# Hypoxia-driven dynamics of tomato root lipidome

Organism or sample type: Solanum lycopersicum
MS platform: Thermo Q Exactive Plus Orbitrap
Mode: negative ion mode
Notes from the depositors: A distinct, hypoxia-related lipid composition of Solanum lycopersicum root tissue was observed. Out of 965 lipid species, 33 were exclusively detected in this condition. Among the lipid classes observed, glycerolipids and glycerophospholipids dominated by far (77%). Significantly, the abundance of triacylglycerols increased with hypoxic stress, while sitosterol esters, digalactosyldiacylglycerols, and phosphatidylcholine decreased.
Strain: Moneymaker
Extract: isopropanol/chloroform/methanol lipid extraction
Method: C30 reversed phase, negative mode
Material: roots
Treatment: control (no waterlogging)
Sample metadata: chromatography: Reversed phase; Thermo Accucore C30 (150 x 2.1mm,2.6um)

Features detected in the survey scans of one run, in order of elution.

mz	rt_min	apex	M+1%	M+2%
259.901	21.22	3.0e5	-	-
199.851	21.22	2.2e5	-	-
201.859	21.22	1.8e5	-	-
157.900	21.22	1.7e5	-	-
256.906	21.22	1.6e5	-	-
274.896	21.22	1.0e5	-	-
260.899	21.22	8.6e4	-	-
112.998	21.22	6.8e4	-	-
751.567	21.22	6.5e4	-	-
113.023	21.25	2.9e5	-	-
162.893	21.25	1.9e5	-	-
637.590	21.25	1.2e5	46	-
902.695	21.27	5.0e5	59	14
114.989	21.27	1.9e5	-	-
144.979	21.27	7.1e4	-	-
696.615	21.30	2.7e5	48	-
764.603	21.30	1.6e5	46	-
679.568	21.30	1.1e5	-	-
338.858	21.30	8.8e4	-	-
136.891	21.33	2.4e5	-	-
334.855	21.33	1.5e5	-	-
824.619	21.33	9.7e4	57	-
212.849	21.33	8.9e4	-	-
180.883	21.33	5.9e4	-	-
335.856	21.35	1.1e5	-	-
135.894	21.35	9.2e4	-	-
112.998	21.35	8.8e4	-	-
158.892	21.35	7.0e4	-	-
112.981	21.38	2.0e5	-	-
224.880	21.38	1.7e5	-	-
158.981	21.43	1.6e5	-	-
974.723	21.43	1.4e5	79	-
115.925	21.43	7.1e4	-	-
157.983	21.43	6.1e4	-	-
437.206	21.46	2.5e5	27	-
984.645	21.46	2.0e5	67	30
115.916	21.46	1.4e5	-	-
821.631	21.46	7.7e4	-	-
824.662	21.46	6.4e4	-	-
584.140	21.46	6.3e4	-	-
158.911	21.49	1.2e5	-	-
938.657	21.49	1.1e5	56	-
294.180	21.49	7.0e4	-	-
116.969	21.49	6.0e4	-	-
112.981	21.51	1.6e5	-	-
752.603	21.51	1.1e5	45	-
684.616	21.57	3.7e5	52	12
947.533	21.57	9.1e4	65	-
896.639	21.59	9.5e4	50	-
113.024	21.62	1.9e5	-	-
112.998	21.62	7.5e4	-	-
127.039	21.65	9.6e4	-	-
101.932	21.70	6.4e5	-	-
117.918	21.70	5.5e5	-	-
333.856	21.70	1.4e5	-	-
159.038	21.70	9.9e4	-	-
111.007	21.70	6.0e4	-	-
900.671	21.73	1.3e5	65	-
796.541	21.73	7.9e4	54	-
303.899	21.75	1.5e5	27	-
144.916	21.75	6.9e4	-	-
242.906	21.75	6.7e4	-	-
332.827	21.75	6.6e4	-	-
256.906	21.78	1.5e5	-	-
334.855	21.78	1.2e5	-	-
115.961	21.78	1.2e5	-	-
115.916	21.78	1.2e5	-	-
274.896	21.78	1.1e5	-	-
160.935	21.78	8.7e4	-	-
629.127	21.78	7.8e4	-	-
226.978	21.81	6.0e5	-	-
259.901	21.81	2.9e5	-	-
199.851	21.81	2.2e5	-	-
201.859	21.81	1.8e5	-	-
336.856	21.81	1.7e5	-	-
902.696	21.81	1.4e5	52	23
330.857	21.81	1.4e5	-	-
335.856	21.81	8.7e4	-	-
144.928	21.81	6.0e4	-	-
194.878	21.81	6.0e4	-	-
884.640	21.83	3.2e5	55	13
116.931	21.83	8.8e4	-	-
332.856	21.83	8.3e4	-	-
338.858	21.83	8.2e4	-	-
192.890	21.83	8.0e4	-	-
158.892	21.83	7.5e4	-	-
144.866	21.83	7.1e4	-	-
912.671	21.86	3.8e5	58	18
112.980	21.86	2.1e5	-	-
180.883	21.89	7.2e4	-	-
117.918	21.91	5.7e5	-	-
112.998	21.91	6.5e4	-	-
114.933	21.94	6.6e5	-	-
158.968	21.94	1.4e5	-	-
158.969	21.94	1.3e5	-	-
144.928	21.94	6.3e4	-	-
112.945	21.99	2.1e5	-	-
112.981	21.99	2.0e5	-	-
680.619	21.99	1.4e5	49	-
239.060	21.99	8.2e4	-	-
826.551	21.99	7.6e4	50	-
165.040	21.99	7.0e4	-	-
716.597	21.99	6.5e4	-	-
127.039	22.05	9.3e4	-	-
854.629	22.10	1.6e5	-	-
881.652	22.18	5.8e5	62	19
884.686	22.18	2.1e5	64	24
843.637	22.18	1.2e5	53	-
146.922	22.20	3.4e5	-	-
855.636	22.28	1.9e5	65	24
751.610	22.28	9.7e4	50	-
341.240	22.28	7.3e4	-	-
383.260	22.31	4.9e5	-	-
698.631	22.31	1.5e5	54	-
817.621	22.31	7.1e4	-	-
797.616	22.31	5.9e4	-	-
114.933	22.33	6.2e5	-	-
117.918	22.33	5.5e5	-	-
370.222	22.33	5.4e5	-	-
118.926	22.33	3.6e5	-	-
112.980	22.33	2.1e5	-	-
415.224	22.33	2.1e5	-	-
113.024	22.33	1.8e5	-	-
158.968	22.33	1.4e5	-	-
115.924	22.33	1.3e5	-	-
335.856	22.33	9.2e4	-	-
112.003	22.33	7.3e4	-	-
200.858	22.36	5.1e5	-	-
330.857	22.36	1.2e5	-	-
256.906	22.36	1.2e5	-	-
116.932	22.36	8.9e4	-	-
338.858	22.36	8.3e4	-	-
332.855	22.36	6.8e4	-	-
274.896	22.39	8.8e4	-	-
206.883	22.39	8.4e4	-	-
158.892	22.39	7.6e4	-	-
189.888	22.39	7.4e4	-	-
113.023	22.41	2.8e5	-	-
334.855	22.41	1.3e5	-	-
159.040	22.41	1.2e5	-	-
583.137	22.41	1.0e5	-	-
116.968	22.41	8.4e4	-	-
112.997	22.41	7.1e4	-	-
260.899	22.41	6.3e4	-	-
629.127	22.41	6.3e4	-	-
332.827	22.41	6.2e4	-	-
643.179	22.44	3.6e5	-	-
112.980	22.44	2.1e5	-	-
710.631	22.44	1.9e5	34	-
199.850	22.44	1.5e5	-	-
224.880	22.44	1.5e5	-	-
598.192	22.44	1.5e5	-	-
778.619	22.44	1.1e5	50	-
571.510	22.47	4.5e5	49	7
156.894	22.47	1.3e5	-	-
294.950	22.47	7.1e4	-	-
645.182	22.47	6.8e4	-	-
112.946	22.49	2.0e5	-	-
112.981	22.49	1.7e5	-	-
336.856	22.49	1.7e5	-	-
115.880	22.49	1.2e5	-	-
407.169	22.49	1.1e5	-	-
303.899	22.49	1.1e5	-	-
158.911	22.49	1.1e5	-	-
115.915	22.49	1.0e5	-	-
116.924	22.49	9.1e4	-	-
883.654	22.49	8.1e4	-	-
114.933	22.52	6.7e5	-	-
115.924	22.52	1.4e5	-	-
144.928	22.52	7.1e4	-	-
246.824	22.52	6.6e4	-	-
115.960	22.55	1.3e5	-	-
888.670	22.55	1.1e5	55	-
976.738	22.60	2.5e5	54	21
843.636	22.63	4.5e5	63	19
146.922	22.63	3.3e5	-	-
112.998	22.65	8.9e4	-	-
961.548	22.68	7.8e4	61	-
145.040	22.68	6.5e4	-	-
740.642	22.71	1.7e5	52	22
854.619	22.71	1.5e5	50	-
698.631	22.73	1.1e5	42	-
808.629	22.73	9.3e4	55	-
127.039	22.73	8.3e4	-	-
333.856	22.76	1.1e5	-	-
100.925	22.79	4.8e5	-	-
765.626	22.79	3.0e5	50	14
113.023	22.79	2.7e5	-	-
112.981	22.79	2.1e5	-	-
811.632	22.79	1.8e5	-	-
483.196	22.79	9.9e4	-	-
583.137	22.79	9.0e4	-	-
116.923	22.79	8.7e4	-	-
158.969	22.81	1.4e5	-	-
160.935	22.81	9.6e4	-	-
135.894	22.81	8.7e4	-	-
144.980	22.81	6.3e4	-	-
144.928	22.81	6.1e4	-	-
117.918	22.84	6.5e5	-	-
136.891	22.84	2.7e5	-	-
